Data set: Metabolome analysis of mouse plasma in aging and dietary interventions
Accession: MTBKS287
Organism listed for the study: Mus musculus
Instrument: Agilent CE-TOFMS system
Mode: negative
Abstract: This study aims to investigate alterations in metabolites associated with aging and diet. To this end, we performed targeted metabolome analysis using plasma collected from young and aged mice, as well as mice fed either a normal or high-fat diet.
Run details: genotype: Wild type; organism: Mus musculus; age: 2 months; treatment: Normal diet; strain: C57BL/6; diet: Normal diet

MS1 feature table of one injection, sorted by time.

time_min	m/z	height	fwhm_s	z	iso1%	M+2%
25.49	60.202	6.8e3	7	-	-	-
25.49	58.833	4.0e3	5	-	-	-
25.49	120.503	3.7e3	5	-	-	-
25.50	61.828	1.4e3	5	-	-	-
25.53	75.980	2.3e3	100	-	-	-
25.54	122.046	2.7e3	8	-	-	-
25.56	120.273	5.4e3	5	-	-	-
25.56	58.695	3.9e3	8	-	-	-
25.56	62.031	2.4e3	7	-	-	-
25.56	118.457	1.7e3	5	-	-	-
25.57	121.495	1.7e3	4	-	-	-
25.57	121.739	1.4e3	7	-	-	-
25.59	60.626	3.5e3	6	-	-	-
25.59	120.868	2.5e3	7	-	-	-
25.59	61.563	1.7e3	4	-	-	-
25.59	65.999	1.4e3	29	-	-	-
25.60	120.523	3.6e3	6	-	-	-
25.60	61.709	1.5e3	5	-	-	-
25.61	120.561	3.5e3	4	-	-	-
25.61	121.636	1.5e3	5	-	-	-
25.62	77.996	4.1e3	51	-	-	-
25.64	60.166	7.0e3	17	-	-	-
25.64	294.981	2.2e3	15	-	-	-
25.65	118.958	1.7e3	7	-	-	-
25.65	72.995	1.5e3	110	-	-	-
25.66	60.143	7.2e3	8	-	-	-
25.66	120.172	6.9e3	6	-	-	-
25.66	58.620	3.7e3	6	-	-	-
25.66	106.024	1.9e3	25	-	-	-
25.66	62.084	1.4e3	6	-	-	-
25.67	61.253	2.1e3	7	-	-	-
25.69	120.536	3.6e3	3	-	-	-
25.69	120.702	3.0e3	5	-	-	-
25.70	119.923	7.0e3	6	-	-	-
25.70	121.200	2.3e3	6	-	-	-
25.70	61.897	1.3e3	5	-	-	-
25.71	121.380	1.8e3	4	-	-	-
25.72	77.999	3.9e3	5	-	-	-
25.73	121.483	1.8e3	8	-	-	-
25.73	118.729	1.8e3	5	-	-	-
25.73	61.591	1.6e3	8	-	-	-
25.74	121.451	1.8e3	5	-	-	-
25.75	60.917	2.5e3	4	-	-	-
25.76	60.269	5.6e3	8	-	-	-
25.76	94.016	4.9e3	159	-	-	-
25.76	58.918	4.2e3	6	-	-	-
25.76	92.313	3.4e3	9	-	-	-
25.76	121.656	1.6e3	8	-	-	-
25.76	121.855	1.4e3	3	-	-	-
25.79	120.753	3.1e3	7	-	-	-
25.79	120.817	2.6e3	5	-	-	-
25.79	150.047	1.5e3	14	-	-	-
25.79	121.771	1.3e3	5	-	-	-
25.80	91.037	2.6e3	9	-	-	-
25.80	61.929	1.4e3	7	-	-	-
25.82	58.936	4.7e3	4	-	-	-
25.82	118.374	1.9e3	3	-	-	-
25.83	194.993	3.1e3	10	-	-	-
25.83	123.989	1.6e3	4	-	-	-
25.84	60.844	2.7e3	9	-	-	-
25.85	120.172	7.0e3	9	-	-	-
25.85	92.547	1.8e3	7	-	-	-
25.86	92.491	2.2e3	7	-	-	-
25.86	61.508	1.8e3	5	-	-	-
25.88	58.632	3.7e3	5	-	-	-
25.88	118.330	1.9e3	7	-	-	-
25.88	62.103	1.3e3	5	-	-	-
25.89	60.726	2.9e3	6	-	-	-
25.89	61.449	1.8e3	8	-	-	-
25.90	60.166	6.8e3	5	-	-	-
25.90	92.195	4.5e3	6	-	-	-
25.90	344.976	1.6e3	126	-	-	-
25.91	61.235	2.3e3	5	-	-	-
25.92	58.971	4.3e3	10	-	-	-
25.92	121.181	2.4e3	5	-	-	-
25.92	61.180	2.3e3	6	-	-	-
25.93	294.981	2.2e3	5	-	-	-
25.94	61.363	2.0e3	6	-	-	-
25.95	121.239	2.2e3	5	-	-	-
25.95	61.677	1.6e3	6	-	-	-
25.95	118.894	1.6e3	6	-	-	-
25.96	61.609	1.6e3	4	-	-	-
25.98	121.201	2.2e3	5	-	-	-
25.98	121.547	1.6e3	9	-	-	-
25.99	118.609	1.7e3	5	-	-	-
25.99	344.983	1.4e3	5	-	-	-
26.00	120.172	7.0e3	5	-	-	-
26.01	92.291	3.4e3	4	-	-	-
26.01	58.500	2.3e3	9	-	-	-
26.01	294.982	2.0e3	4	-	-	-
26.01	682.024	1.4e3	23	-	-	-
26.02	77.999	4.1e3	14	-	-	-
26.02	60.509	3.9e3	8	-	-	-
26.02	60.953	2.5e3	7	-	-	-
26.02	94.991	1.9e3	27	-	-	-
26.03	60.247	6.1e3	5	-	-	-
26.04	58.971	4.2e3	8	-	-	-
26.04	120.983	2.4e3	5	-	-	-
26.05	58.660	4.1e3	7	-	-	-
26.05	120.701	3.5e3	5	-	-	-
26.06	123.993	1.6e3	12	-	-	-
26.06	62.090	1.3e3	7	-	-	-
26.08	120.849	2.6e3	5	-	-	-
26.09	60.599	3.5e3	6	-	-	-
26.09	60.894	2.7e3	7	-	-	-
26.09	124.039	1.4e3	5	-	-	-
26.10	294.988	2.2e3	4	-	-	-
26.10	144.995	2.2e3	3	-	-	-
26.11	120.586	3.8e3	8	-	-	-
26.11	194.983	3.2e3	11	-	-	-
26.11	61.089	3.2e3	5	-	-	-
26.11	118.463	1.8e3	5	-	-	-
26.12	59.954	7.6e3	4	-	-	-
26.12	120.906	2.6e3	9	-	-	-
26.12	118.926	1.7e3	3	-	-	-
26.13	58.802	4.2e3	11	-	-	-
26.13	150.047	1.3e3	13	-	-	-
26.14	58.918	4.1e3	14	-	-	-
26.14	118.748	1.7e3	5	-	-	-
26.16	61.199	2.3e3	13	-	-	-
26.16	92.581	1.6e3	5	-	-	-
26.16	61.728	1.5e3	5	-	-	-
26.18	58.820	4.3e3	5	-	-	-
26.18	61.632	1.6e3	7	-	-	-
26.18	61.856	1.4e3	6	-	-	-
26.19	61.956	1.5e3	11	-	-	-
26.20	92.268	3.7e3	5	-	-	-
26.21	59.931	7.6e3	7	-	-	-
26.21	120.650	3.3e3	4	-	-	-
26.21	194.993	3.2e3	9	-	-	-
26.21	118.964	1.6e3	7	-	-	-
26.22	60.455	4.1e3	5	-	-	-
26.22	118.539	1.7e3	5	-	-	-
26.23	62.027	2.5e3	7	-	-	-
26.23	144.995	2.3e3	3	-	-	-
26.25	119.885	7.5e3	5	-	-	-
26.25	106.024	1.9e3	32	-	-	-
26.25	61.541	1.7e3	7	-	-	-
26.25	121.816	1.4e3	5	-	-	-
26.27	60.654	3.3e3	6	-	-	-
26.27	60.740	3.0e3	5	-	-	-
26.27	118.596	1.9e3	7	-	-	-
26.28	65.999	1.3e3	11	-	-	-
26.29	118.786	1.6e3	8	-	-	-
26.30	120.990	2.3e3	8	-	-	-
26.30	92.436	2.2e3	4	-	-	-
26.30	73.030	1.4e3	83	-	-	-
26.31	60.518	4.1e3	5	-	-	-
26.31	118.400	1.9e3	6	-	-	-
26.31	61.654	1.7e3	11	-	-	-
26.32	92.559	1.8e3	3	-	-	-
26.32	61.586	1.6e3	10	-	-	-
26.32	344.982	1.4e3	5	-	-	-
26.32	150.047	1.3e3	15	-	-	-
26.33	120.280	5.0e3	9	-	-	-
26.33	121.226	2.3e3	9	-	-	-
26.34	61.609	1.6e3	9	-	-	-
26.35	60.568	3.7e3	6	-	-	-
26.37	682.021	1.4e3	12	-	-	-
26.40	120.625	3.4e3	9	-	-	-
26.40	61.326	2.1e3	7	-	-	-
26.41	60.166	6.7e3	5	-	-	-
26.41	61.303	2.2e3	5	-	-	-
26.41	118.235	2.1e3	7	-	-	-
26.42	60.441	4.3e3	5	-	-	-
26.42	194.988	3.3e3	11	-	-	-
26.42	92.380	2.9e3	6	-	-	-
26.43	92.615	1.5e3	9	-	-	-
26.44	58.633	3.9e3	5	-	-	-
26.44	61.093	3.2e3	6	-	-	-
26.44	61.408	1.9e3	4	-	-	-
26.45	60.314	5.2e3	5	-	-	-
26.45	121.310	2.0e3	10	-	-	-
26.48	77.023	1.8e3	4	-	-	-
26.48	121.790	1.5e3	7	-	-	-
26.49	60.143	7.2e3	10	-	-	-
26.50	92.229	4.2e3	5	-	-	-
26.50	60.654	3.4e3	6	-	-	-
26.50	121.354	1.9e3	15	-	-	-
26.50	178.072	1.3e3	7	-	-	-
26.52	58.802	4.1e3	7	-	-	-
26.52	144.995	2.6e3	16	-	-	-
26.52	61.207	2.2e3	5	-	-	-
26.52	121.265	2.1e3	5	-	-	-
26.53	120.306	4.9e3	3	-	-	-
26.55	60.166	6.6e3	5	-	-	-
26.55	60.627	3.5e3	5	-	-	-
26.57	60.835	2.8e3	7	-	-	-
26.58	121.457	1.8e3	7	-	-	-
26.59	120.638	3.2e3	4	-	-	-
26.60	58.829	4.1e3	6	-	-	-
26.60	58.740	4.1e3	7	-	-	-
26.60	294.981	2.2e3	29	-	-	-
26.60	118.933	1.9e3	7	-	-	-
26.61	120.357	4.5e3	4	-	-	-
26.62	60.559	3.7e3	4	-	-	-
26.62	121.650	1.5e3	5	-	-	-
26.63	58.971	4.3e3	9	-	-	-
26.63	194.989	3.4e3	7	-	-	-
26.63	62.028	2.4e3	7	-	-	-
26.63	61.856	1.3e3	5	-	-	-
26.64	58.589	3.2e3	4	-	-	-
26.64	120.855	2.7e3	14	-	-	-
26.64	294.988	2.2e3	3	-	-	-
26.64	123.993	1.7e3	9	-	-	-
26.64	61.801	1.4e3	11	-	-	-
26.65	121.804	1.4e3	11	-	-	-
26.67	120.172	7.2e3	18	-	-	-
26.67	121.278	2.1e3	6	-	-	-
26.67	118.691	1.7e3	5	-	-	-
26.68	120.229	6.0e3	6	-	-	-
26.68	58.900	4.1e3	4	-	-	-
26.68	120.638	3.3e3	9	-	-	-
26.68	121.854	1.6e3	8	-	-	-
26.70	120.267	5.5e3	3	-	-	-
26.70	58.941	4.5e3	7	-	-	-
26.70	61.399	1.9e3	9	-	-	-
26.70	61.902	1.4e3	5	-	-	-
26.71	94.991	1.8e3	29	-	-	-
26.72	121.444	1.8e3	6	-	-	-
26.73	294.981	2.4e3	5	-	-	-
26.74	118.097	1.9e3	4	-	-	-
26.77	144.995	2.5e3	5	-	-	-
26.77	62.116	1.4e3	6	-	-	-
26.78	120.727	3.1e3	9	-	-	-
26.78	118.932	1.6e3	4	-	-	-
26.79	59.913	7.8e3	5	-	-	-
26.79	60.166	6.9e3	4	-	-	-
26.80	60.418	4.3e3	8	-	-	-
26.80	118.590	1.6e3	5	-	-	-
26.81	60.184	6.5e3	4	-	-	-
26.81	77.022	2.1e3	16	-	-	-
26.82	120.516	3.7e3	7	-	-	-
26.82	294.981	2.2e3	11	-	-	-
26.83	91.037	2.7e3	5	-	-	-
26.83	144.991	2.5e3	6	-	-	-
26.84	65.999	1.5e3	15	-	-	-
26.87	61.271	2.1e3	5	-	-	-
26.87	121.367	2.0e3	9	-	-	-
26.88	121.278	2.1e3	5	-	-	-
26.88	121.752	1.3e3	5	-	-	-
26.89	59.918	7.8e3	6	-	-	-
26.89	58.891	4.0e3	5	-	-	-
26.89	60.681	3.0e3	5	-	-	-
26.89	121.143	2.7e3	8	-	-	-
26.90	92.195	4.7e3	7	-	-	-
26.90	194.984	2.9e3	7	-	-	-
26.91	58.918	4.1e3	5	-	-	-
26.91	106.021	1.7e3	7	-	-	-
26.92	157.038	3.2e3	31	-	-	-
26.94	120.740	2.8e3	7	-	-	-
26.94	60.790	2.7e3	6	-	-	-
26.94	118.451	1.8e3	5	-	-	-
26.94	61.865	1.4e3	7	-	-	-
26.96	58.470	1.7e3	4	-	-	-
26.96	61.536	1.7e3	6	-	-	-
26.96	61.892	1.3e3	11	-	-	-
26.97	60.672	3.2e3	3	-	-	-
26.97	120.779	2.9e3	5	-	-	-
26.97	120.906	2.5e3	5	-	-	-
26.97	62.031	2.3e3	6	-	-	-
26.97	65.997	1.6e3	5	-	-	-
26.98	144.990	2.8e3	12	-	-	-
26.98	124.034	1.6e3	21	-	-	-
26.99	118.501	1.8e3	7	-	-	-
26.99	118.811	1.6e3	5	-	-	-
26.99	682.020	1.5e3	10	-	-	-
27.00	60.166	7.1e3	10	-	-	-
27.00	118.210	1.9e3	9	-	-	-
27.00	118.926	1.9e3	15	-	-	-
27.01	58.971	4.4e3	5	-	-	-
27.02	120.172	7.1e3	9	-	-	-
27.04	61.094	3.0e3	7	-	-	-
27.04	118.527	1.7e3	6	-	-	-
27.06	77.997	4.1e3	88	-	-	-
27.06	294.987	2.0e3	5	-	-	-
27.06	117.990	1.7e3	7	-	-	-
27.06	118.831	1.6e3	6	-	-	-
27.07	61.404	2.0e3	5	-	-	-
27.07	121.387	1.9e3	7	-	-	-
27.07	92.637	1.6e3	5	-	-	-
27.08	120.363	4.7e3	5	-	-	-
27.08	58.842	4.2e3	7	-	-	-
27.08	120.638	3.2e3	9	-	-	-
27.08	61.317	2.0e3	5	-	-	-
27.08	150.043	1.3e3	15	-	-	-
27.09	60.545	3.8e3	7	-	-	-
27.10	60.853	2.7e3	7	-	-	-
27.10	60.917	2.6e3	5	-	-	-
27.11	118.495	2.1e3	5	-	-	-
27.11	121.861	1.3e3	7	-	-	-
27.12	61.090	3.4e3	9	-	-	-
27.12	120.715	3.0e3	5	-	-	-
27.12	61.290	2.2e3	5	-	-	-
27.14	61.673	1.5e3	5	-	-	-
27.16	60.735	2.9e3	5	-	-	-
27.17	59.931	7.6e3	4	-	-	-
27.17	92.402	2.6e3	5	-	-	-
27.17	121.470	1.7e3	8	-	-	-
27.17	150.047	1.6e3	9	-	-	-
27.17	62.084	1.3e3	3	-	-	-
27.18	194.988	3.1e3	18	-	-	-
27.18	94.991	1.8e3	15	-	-	-
27.19	62.066	1.3e3	7	-	-	-
27.20	60.202	6.8e3	8	-	-	-
27.20	60.166	6.7e3	7	-	-	-
27.20	60.763	3.2e3	6	-	-	-
27.20	91.035	1.6e3	5	-	-	-
27.21	65.998	1.7e3	19	-	-	-
27.21	61.878	1.4e3	5	-	-	-
27.22	58.941	4.5e3	13	-	-	-
27.23	60.482	4.1e3	7	-	-	-
27.23	118.805	1.6e3	7	-	-	-
27.23	106.021	1.6e3	15	-	-	-
27.23	66.002	1.3e3	5	-	-	-
27.24	60.600	3.4e3	5	-	-	-
27.24	61.140	2.5e3	3	-	-	-
27.24	121.175	2.4e3	13	-	-	-
27.24	61.755	1.5e3	6	-	-	-
27.26	144.995	2.3e3	9	-	-	-
27.26	118.958	1.6e3	7	-	-	-
27.26	118.983	1.5e3	7	-	-	-
27.27	58.864	4.0e3	6	-	-	-
27.27	118.704	1.6e3	5	-	-	-
27.27	121.816	1.3e3	3	-	-	-
27.28	60.781	3.1e3	9	-	-	-
27.28	144.991	2.7e3	17	-	-	-
27.29	77.999	3.5e3	6	-	-	-
27.29	157.038	3.3e3	13	-	-	-
27.29	60.948	2.5e3	3	-	-	-
27.29	106.024	1.7e3	17	-	-	-
27.29	121.688	1.5e3	6	-	-	-
27.31	92.380	2.8e3	6	-	-	-
27.32	60.899	2.6e3	6	-	-	-
27.33	61.390	2.0e3	6	-	-	-
27.33	61.408	1.9e3	3	-	-	-
27.33	77.022	1.4e3	15	-	-	-
27.35	62.024	2.5e3	14	-	-	-
27.36	58.758	4.2e3	6	-	-	-
27.36	61.335	2.0e3	5	-	-	-
27.36	124.035	1.8e3	7	-	-	-
27.36	61.920	1.3e3	10	-	-	-
27.37	61.094	3.2e3	5	-	-	-
27.37	118.311	1.9e3	7	-	-	-
27.38	92.246	3.8e3	5	-	-	-
27.38	61.144	2.7e3	7	-	-	-
27.39	121.425	1.7e3	6	-	-	-
27.40	92.195	5.1e3	7	-	-	-
27.40	194.993	2.9e3	5	-	-	-
27.40	92.503	2.1e3	6	-	-	-
27.40	92.526	1.9e3	9	-	-	-
27.40	66.001	1.3e3	7	-	-	-
27.41	120.715	2.9e3	5	-	-	-
27.41	120.990	2.3e3	7	-	-	-
27.41	118.856	1.6e3	5	-	-	-
27.42	60.292	5.4e3	4	-	-	-
27.43	122.125	1.3e3	7	-	-	-
27.45	60.364	4.8e3	5	-	-	-
27.45	106.024	1.7e3	3	-	-	-
27.46	60.247	5.6e3	5	-	-	-
27.46	61.746	1.6e3	7	-	-	-
27.47	94.018	4.5e3	28	-	-	-
27.47	682.026	1.5e3	17	-	-	-
27.47	150.047	1.4e3	15	-	-	-
27.48	92.514	1.9e3	6	-	-	-
27.49	122.046	2.5e3	7	-	-	-
27.49	121.278	2.2e3	6	-	-	-
27.49	118.647	1.7e3	8	-	-	-
27.49	61.709	1.5e3	5	-	-	-
27.51	118.071	1.9e3	12	-	-	-
27.52	77.999	3.5e3	9	-	-	-
27.52	194.988	3.1e3	13	-	-	-
27.52	106.021	2.0e3	9	-	-	-
27.53	120.172	7.3e3	8	-	-	-
27.53	60.500	4.2e3	10	-	-	-
27.53	194.983	2.9e3	10	-	-	-
27.53	61.381	2.1e3	11	-	-	-
27.53	61.454	1.7e3	7	-	-	-
27.53	682.016	1.4e3	8	-	-	-
27.55	119.885	7.5e3	9	-	-	-
27.56	58.749	4.0e3	6	-	-	-
27.56	58.571	3.5e3	6	-	-	-
27.57	120.318	5.2e3	5	-	-	-
27.57	120.689	3.2e3	4	-	-	-
27.57	120.970	2.4e3	3	-	-	-
27.59	92.223	4.1e3	6	-	-	-
27.59	61.144	2.4e3	5	-	-	-
27.59	121.739	1.4e3	5	-	-	-
27.60	91.036	2.1e3	5	-	-	-
27.60	94.992	1.8e3	25	-	-	-
27.60	77.022	1.5e3	4	-	-	-
27.63	60.166	6.8e3	18	-	-	-
27.63	62.024	2.3e3	7	-	-	-
27.65	60.776	2.9e3	6	-	-	-
27.65	134.043	2.7e3	19	-	-	-
27.65	61.590	1.7e3	6	-	-	-
27.65	89.025	1.4e3	11	-	-	-
27.65	62.066	1.4e3	8	-	-	-
27.67	118.235	1.9e3	5	-	-	-
27.68	92.257	3.8e3	5	-	-	-
